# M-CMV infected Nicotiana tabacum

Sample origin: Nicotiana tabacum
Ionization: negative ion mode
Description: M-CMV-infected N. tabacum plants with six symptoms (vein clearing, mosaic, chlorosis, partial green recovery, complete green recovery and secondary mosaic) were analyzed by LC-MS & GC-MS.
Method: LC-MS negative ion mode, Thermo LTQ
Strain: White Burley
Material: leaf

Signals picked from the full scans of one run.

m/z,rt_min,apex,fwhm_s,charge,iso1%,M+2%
497.5,5.80,1.7e3,5,-,-,-
251.3,5.80,1.5e3,9,-,-,-
623.9,5.80,1.4e3,4,-,-,-
209.1,5.80,1.3e3,5,-,-,-
657.3,5.80,1.2e3,4,-,-,-
930.6,5.81,6.7e3,3,1,80,-
615.3,5.81,6.6e3,3,1,63,-
855.3,5.81,3.8e3,3,-,-,-
996.4,5.81,2.9e3,3,-,-,-
933.4,5.81,2.8e3,2,-,-,-
959.2,5.81,2.5e3,6,-,-,-
523.6,5.81,2.2e3,5,-,-,-
738.8,5.81,1.9e3,10,-,-,-
693.5,5.81,1.8e3,4,-,-,-
294.3,5.81,1.8e3,12,-,-,-
118.1,5.81,1.8e3,12,-,-,-
770.6,5.81,1.7e3,7,-,-,-
377.2,5.81,1.7e3,4,-,-,-
363.1,5.81,1.1e3,4,-,-,-
842.2,5.82,5.9e3,4,-,-,-
930.8,5.82,5.1e3,7,-,-,-
801.7,5.82,3.3e3,3,1,38,-
299.4,5.82,3.1e3,5,-,-,-
90.1,5.82,2.7e3,15,-,-,-
328.6,5.82,2.4e3,3,-,-,-
538.6,5.82,2.2e3,3,-,-,-
912.7,5.82,1.9e3,2,-,-,-
901.4,5.82,1.6e3,4,-,-,-
781.7,5.82,1.4e3,8,-,-,-
840.3,5.82,8.5e2,4,-,-,-
848.5,5.83,6.6e3,29,-,-,-
428.4,5.83,6.4e3,3,-,-,-
376.4,5.83,2.8e3,3,-,-,-
169.1,5.83,2.3e3,17,-,-,-
768.6,5.83,2.0e3,7,-,-,-
651.9,5.83,1.6e3,7,-,-,-
467.7,5.83,9.9e2,4,-,-,-
975.9,5.83,9.7e2,3,-,-,-
460.6,5.83,4.9e3,9,-,-,-
714.8,5.83,3.5e3,9,-,-,-
478.5,5.83,3.4e3,5,-,-,-
666.9,5.83,3.3e3,7,-,-,-
756.5,5.83,3.2e3,2,-,-,-
769.1,5.83,2.9e3,10,-,-,-
175.1,5.83,2.3e3,27,-,-,-
705.7,5.83,2.2e3,7,-,-,-
569.7,5.83,1.8e3,3,-,-,-
643.2,5.83,1.5e3,7,-,-,-
846.0,5.83,1.5e3,4,-,-,-
970.9,5.83,1.5e3,4,-,-,-
979.7,5.83,1.4e3,3,-,-,-
392.8,5.84,6.5e3,11,-,-,-
386.2,5.84,4.6e3,2,-,-,-
464.7,5.84,3.9e3,9,-,-,-
312.5,5.84,3.2e3,3,-,-,-
671.4,5.84,3.0e3,13,-,-,-
681.5,5.84,3.0e3,7,-,-,-
482.5,5.84,1.9e3,5,-,-,-
581.5,5.84,1.8e3,3,-,-,-
483.5,5.84,1.7e3,3,-,-,-
624.8,5.84,1.3e3,3,-,-,-
466.7,5.84,1.3e3,3,-,-,-
836.8,5.84,1.2e3,2,-,-,-
771.0,5.84,1.1e3,3,-,-,-
748.5,5.85,6.2e3,9,-,-,-
661.8,5.85,5.7e3,6,-,-,-
144.2,5.85,3.5e3,20,-,-,-
734.5,5.85,3.4e3,3,1,71,-
431.4,5.85,3.3e3,4,-,-,-
419.6,5.85,3.2e3,10,-,-,-
389.2,5.85,2.6e3,11,-,-,-
411.5,5.85,2.3e3,5,-,-,-
942.4,5.85,2.3e3,5,-,-,-
449.5,5.85,2.2e3,9,-,-,-
547.6,5.85,1.9e3,6,-,-,-
222.3,5.85,1.2e3,3,-,-,-
857.7,5.85,4.5e3,7,-,-,-
711.8,5.85,3.6e3,9,-,-,-
829.8,5.85,2.9e3,5,-,-,-
418.5,5.85,2.7e3,10,-,-,-
682.7,5.85,2.6e3,7,-,-,-
957.1,5.85,2.5e3,6,-,-,-
463.6,5.85,2.1e3,8,-,-,-
695.9,5.85,1.9e3,7,-,-,-
917.2,5.85,1.9e3,3,-,-,-
534.7,5.85,1.6e3,3,-,-,-
818.6,5.85,1.5e3,4,-,-,-
489.5,5.85,1.3e3,4,-,-,-
582.5,5.85,1.3e3,2,-,-,-
824.6,5.85,1.3e3,5,-,-,-
933.9,5.85,1.2e3,3,-,-,-
766.4,5.85,1.2e3,4,-,-,-
863.3,5.86,3.3e3,5,1,55,-
793.8,5.86,3.1e3,4,-,-,-
683.6,5.86,3.1e3,5,-,-,-
652.7,5.86,3.0e3,4,-,-,-
701.6,5.86,2.7e3,2,-,-,-
934.8,5.86,2.4e3,3,-,-,-
545.6,5.86,2.3e3,7,-,-,-
903.8,5.86,2.0e3,3,-,-,-
493.5,5.86,1.9e3,4,-,-,-
979.3,5.86,1.9e3,3,-,-,-
843.5,5.86,1.8e3,6,-,-,-
851.7,5.86,1.8e3,9,-,-,-
424.5,5.86,1.7e3,5,-,-,-
757.3,5.86,1.5e3,8,-,-,-
631.2,5.86,1.5e3,3,-,-,-
291.4,5.86,1.4e3,8,-,-,-
298.3,5.86,1.4e3,5,-,-,-
410.4,5.86,1.3e3,3,-,-,-
296.6,5.86,1.1e3,3,-,-,-
80.9,5.86,1.1e3,2,-,-,-
519.6,5.87,6.1e3,20,-,-,-
831.0,5.87,3.6e3,3,-,-,-
741.6,5.87,3.5e3,2,-,-,-
863.5,5.87,3.4e3,5,1,52,-
776.8,5.87,3.3e3,9,-,-,-
408.0,5.87,3.3e3,3,-,-,-
508.6,5.87,2.4e3,6,-,-,-
727.7,5.87,2.4e3,3,-,-,-
956.7,5.87,2.4e3,5,-,-,-
690.9,5.87,2.4e3,4,-,-,-
633.8,5.87,2.4e3,4,-,-,-
666.1,5.87,2.3e3,4,-,-,-
706.6,5.87,2.3e3,8,-,-,-
703.5,5.87,2.2e3,3,-,-,-
770.3,5.87,2.0e3,2,-,-,-
699.6,5.87,1.9e3,7,-,-,-
116.1,5.87,1.9e3,14,-,-,-
827.9,5.87,1.4e3,6,-,-,-
619.5,5.87,1.3e3,3,-,-,-
692.9,5.87,1.2e3,6,-,-,-
407.6,5.88,3.9e3,13,-,-,-
491.4,5.88,3.3e3,2,-,-,-
111.1,5.88,3.1e3,8,-,-,-
788.5,5.88,3.0e3,3,-,-,-
126.1,5.88,3.0e3,3,-,-,-
850.8,5.88,1.8e3,4,-,-,-
961.6,5.88,1.7e3,6,-,-,-
960.5,5.88,1.3e3,4,-,-,-
731.7,5.88,5.3e3,9,-,-,-
465.7,5.88,2.9e3,4,-,-,-
869.6,5.88,2.7e3,3,1,57,-
667.8,5.88,2.3e3,3,-,-,-
340.5,5.88,1.4e3,6,-,-,-
235.2,5.88,1.3e3,2,-,-,-
947.5,5.88,1.1e3,7,-,-,-
837.7,5.88,9.2e2,5,-,-,-
611.7,5.88,9.0e2,5,-,-,-
810.9,5.89,2.7e3,8,-,-,-
711.4,5.89,2.6e3,7,-,-,-
485.4,5.89,2.0e3,6,-,-,-
655.8,5.89,1.8e3,3,-,-,-
784.6,5.89,1.7e3,4,-,-,-
416.2,5.89,1.4e3,10,-,-,-
902.7,5.89,1.4e3,4,-,-,-
372.9,5.90,4.7e3,4,-,-,-
695.5,5.90,3.7e3,4,-,-,-
856.7,5.90,3.1e3,4,-,-,-
328.6,5.90,2.1e3,3,-,-,-
805.2,5.90,1.8e3,4,-,-,-
828.9,5.90,1.7e3,6,-,-,-
677.9,5.90,1.6e3,9,-,-,-
209.2,5.90,1.4e3,4,-,-,-
496.5,5.90,9.8e2,4,-,-,-
369.4,5.91,3.7e3,3,-,-,-
298.5,5.91,2.4e3,6,-,-,-
691.9,5.91,2.0e3,6,-,-,-
132.1,5.91,1.7e3,12,-,-,-
264.5,5.91,1.4e3,8,-,-,-
232.3,5.91,1.3e3,4,-,-,-
882.5,5.91,1.3e3,3,-,-,-
979.6,5.91,1.1e3,3,-,-,-
511.5,5.91,1.1e3,3,-,-,-
667.5,5.91,3.7e3,3,-,-,-
702.7,5.91,3.1e3,3,-,-,-
278.5,5.91,2.9e3,3,-,-,-
189.1,5.91,1.9e3,24,-,-,-
316.6,5.91,1.8e3,3,-,-,-
780.7,5.91,1.3e3,4,-,-,-
247.3,5.91,1.1e3,3,-,-,-
812.8,5.91,1.0e3,4,-,-,-
819.0,5.92,3.2e3,4,-,-,-
414.4,5.92,2.0e3,3,-,-,-
845.7,5.92,2.0e3,6,-,-,-
971.0,5.92,1.8e3,3,-,-,-
554.7,5.92,1.6e3,8,-,-,-
610.6,5.92,1.3e3,21,-,-,-
555.6,5.93,5.5e3,3,-,-,-
338.6,5.93,3.0e3,6,-,-,-
820.5,5.93,2.9e3,4,-,-,-
770.6,5.93,2.1e3,3,-,-,-
850.5,5.93,1.8e3,4,-,-,-
640.5,5.93,1.7e3,2,-,-,-
323.4,5.93,1.2e3,7,-,-,-
237.2,5.93,1.1e3,8,-,-,-
994.4,5.93,1.1e3,5,-,-,-
605.9,5.93,8.7e2,3,-,-,-
409.5,5.94,3.5e3,3,-,-,-
387.5,5.94,2.8e3,3,-,-,-
